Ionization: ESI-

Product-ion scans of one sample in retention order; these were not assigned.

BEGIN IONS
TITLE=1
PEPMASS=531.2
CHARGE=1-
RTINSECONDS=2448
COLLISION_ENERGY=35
227.0 14
253.0 100
254.1 14
270.2 11
271.1 44
272.1 6
330.0 14
401.1 51
402.1 9
461.9 5
462.8 20
END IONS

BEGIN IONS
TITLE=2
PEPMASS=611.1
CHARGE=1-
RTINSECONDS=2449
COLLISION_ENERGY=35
287.0 25
323.0 15
449.1 100
450.1 20
485.0 82
486.1 19
531.2 5
END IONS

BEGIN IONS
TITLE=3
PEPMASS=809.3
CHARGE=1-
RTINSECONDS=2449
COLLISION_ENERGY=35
284.1 4
285.1 4
707.1 100
708.1 39
725.0 19
END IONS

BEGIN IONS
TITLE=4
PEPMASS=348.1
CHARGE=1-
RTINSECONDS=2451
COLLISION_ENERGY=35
207.0 100
291.0 26
304.1 92
305.2 4
END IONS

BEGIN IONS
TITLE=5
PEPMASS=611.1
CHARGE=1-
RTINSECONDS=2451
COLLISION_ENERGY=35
287.0 21
301.1 5
323.1 14
449.0 100
450.0 22
485.0 78
486.1 23
END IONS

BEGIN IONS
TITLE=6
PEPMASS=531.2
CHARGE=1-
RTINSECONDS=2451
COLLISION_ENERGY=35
227.0 15
253.0 100
254.2 14
270.3 10
271.1 43
272.1 5
330.1 7
384.0 5
401.2 39
402.2 7
461.9 7
462.8 28
463.8 6
471.6 5
484.8 5
487.2 4
END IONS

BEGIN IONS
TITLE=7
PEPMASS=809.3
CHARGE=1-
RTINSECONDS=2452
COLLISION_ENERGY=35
285.0 7
515.2 4
575.0 9
707.0 100
708.0 36
725.1 24
726.1 8
END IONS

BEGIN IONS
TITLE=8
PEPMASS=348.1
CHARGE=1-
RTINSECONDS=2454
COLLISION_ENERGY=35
207.0 100
291.0 29
304.0 100
305.1 6
END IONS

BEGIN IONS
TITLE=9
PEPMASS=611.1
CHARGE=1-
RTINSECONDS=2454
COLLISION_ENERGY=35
287.0 20
323.1 13
449.0 100
450.1 21
485.0 78
486.1 18
END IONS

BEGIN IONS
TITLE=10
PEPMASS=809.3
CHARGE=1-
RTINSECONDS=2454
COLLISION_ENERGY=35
285.1 4
515.1 5
575.3 5
707.1 100
708.1 34
725.1 17
726.1 9
763.1 5
END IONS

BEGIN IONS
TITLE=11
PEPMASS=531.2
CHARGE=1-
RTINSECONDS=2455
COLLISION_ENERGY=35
209.0 5
227.1 7
253.0 67
254.0 16
271.0 31
330.1 18
401.1 44
402.3 6
462.7 100
463.7 13
472.9 8
483.8 10
484.7 7
487.2 5
END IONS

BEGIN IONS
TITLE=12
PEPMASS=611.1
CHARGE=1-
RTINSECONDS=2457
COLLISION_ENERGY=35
287.0 22
323.1 16
433.1 5
449.0 100
450.1 17
485.0 86
486.1 19
END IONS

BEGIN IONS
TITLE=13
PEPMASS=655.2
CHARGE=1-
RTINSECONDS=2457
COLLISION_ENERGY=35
458.3 7
484.1 20
502.1 8
543.1 8
561.0 17
594.1 11
595.1 9
596.1 4
608.9 7
619.1 50
620.1 14
635.0 4
636.2 7
637.0 100
638.1 38
END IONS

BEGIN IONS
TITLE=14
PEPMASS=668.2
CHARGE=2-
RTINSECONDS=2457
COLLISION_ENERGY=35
262.0 5
271.0 47
447.2 9
598.5 8
600.7 6
622.2 8
633.1 5
921.3 8
963.1 6
1047.1 7
1048.0 6
1065.2 100
1066.1 45
1067.1 18
END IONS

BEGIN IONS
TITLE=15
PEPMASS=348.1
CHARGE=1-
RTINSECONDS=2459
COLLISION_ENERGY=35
207.0 97
208.1 4
290.9 28
304.0 100
305.1 7
END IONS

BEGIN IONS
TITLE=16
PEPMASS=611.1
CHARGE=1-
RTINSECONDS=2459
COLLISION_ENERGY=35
287.0 14
323.0 15
449.0 100
450.1 21
485.0 72
486.0 17
END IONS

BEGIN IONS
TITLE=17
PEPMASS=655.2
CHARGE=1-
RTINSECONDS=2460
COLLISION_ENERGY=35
433.9 5
458.1 6
476.2 4
484.2 19
543.2 8
561.0 18
562.1 5
564.0 5
585.8 5
594.1 14
596.1 5
607.9 5
609.9 5
619.1 58
620.0 18
635.1 5
637.0 100
638.1 43
END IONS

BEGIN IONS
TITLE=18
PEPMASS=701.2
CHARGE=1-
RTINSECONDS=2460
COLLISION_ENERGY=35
480.9 39
537.0 55
538.3 23
538.9 16
539.9 15
562.0 20
564.7 16
620.3 17
633.0 34
640.5 14
641.7 20
642.8 51
644.2 37
644.9 31
653.3 29
654.3 30
655.2 65
656.1 23
657.1 100
658.1 17
678.5 17
681.7 18
END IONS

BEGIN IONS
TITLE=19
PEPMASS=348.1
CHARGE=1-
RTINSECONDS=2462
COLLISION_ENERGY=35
206.9 100
208.0 4
290.9 27
304.0 100
305.2 6
END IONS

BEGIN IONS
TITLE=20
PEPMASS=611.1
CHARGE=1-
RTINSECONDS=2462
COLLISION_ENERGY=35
287.0 21
288.0 4
323.1 16
449.1 100
450.2 21
485.0 89
486.0 20
END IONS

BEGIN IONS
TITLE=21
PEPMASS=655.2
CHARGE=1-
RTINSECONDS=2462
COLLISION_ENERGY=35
458.2 7
484.0 21
502.1 6
543.0 7
561.1 16
576.1 7
593.9 13
595.1 7
595.9 5
608.8 5
609.9 4
619.1 39
620.2 15
637.0 100
638.0 34
END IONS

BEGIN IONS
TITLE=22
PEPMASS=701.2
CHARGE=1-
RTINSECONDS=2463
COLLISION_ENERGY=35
287.0 16
433.2 61
461.0 33
537.1 100
538.1 32
589.7 17
599.4 15
616.6 18
621.2 17
632.1 44
633.1 16
634.3 23
642.7 88
643.6 15
644.7 27
653.2 30
654.0 27
655.1 79
656.6 37
657.6 57
668.1 26
678.0 38
END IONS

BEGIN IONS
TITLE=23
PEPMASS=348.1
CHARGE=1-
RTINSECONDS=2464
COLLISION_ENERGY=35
207.0 100
290.8 27
304.0 98
305.0 6
END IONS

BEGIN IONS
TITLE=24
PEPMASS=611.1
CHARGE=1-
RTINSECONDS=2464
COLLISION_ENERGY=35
287.2 21
301.0 9
323.1 13
449.1 100
450.1 20
484.9 72
486.2 14
563.8 4
565.0 5
566.1 5
END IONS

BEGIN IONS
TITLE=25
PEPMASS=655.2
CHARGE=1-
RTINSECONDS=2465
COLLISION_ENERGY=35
484.1 12
485.3 6
502.7 5
543.2 5
561.2 13
575.9 5
594.1 10
595.0 7
619.0 50
620.1 13
637.0 100
638.1 38
END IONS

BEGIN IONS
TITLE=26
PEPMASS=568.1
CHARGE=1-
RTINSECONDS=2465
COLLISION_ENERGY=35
207.1 23
304.1 18
322.9 5
347.8 100
500.1 7
501.0 4
521.9 5
END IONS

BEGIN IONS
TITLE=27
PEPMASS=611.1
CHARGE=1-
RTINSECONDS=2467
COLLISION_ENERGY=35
287.1 21
300.3 4
301.1 14
323.2 30
429.1 5
449.1 100
450.1 23
485.1 75
486.2 18
501.1 5
542.6 6
564.4 9
566.0 5
END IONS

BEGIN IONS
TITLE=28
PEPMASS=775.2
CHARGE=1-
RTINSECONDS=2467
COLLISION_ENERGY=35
341.1 10
613.0 100
614.1 15
727.6 4
728.9 7
731.2 7
END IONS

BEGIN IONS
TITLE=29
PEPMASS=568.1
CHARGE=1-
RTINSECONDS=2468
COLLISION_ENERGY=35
207.1 24
304.2 11
347.9 100
402.9 4
500.7 6
521.8 5
END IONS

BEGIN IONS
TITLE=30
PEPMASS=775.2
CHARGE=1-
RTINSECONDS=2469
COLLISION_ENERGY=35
341.1 13
613.0 100
614.1 22
728.1 5
END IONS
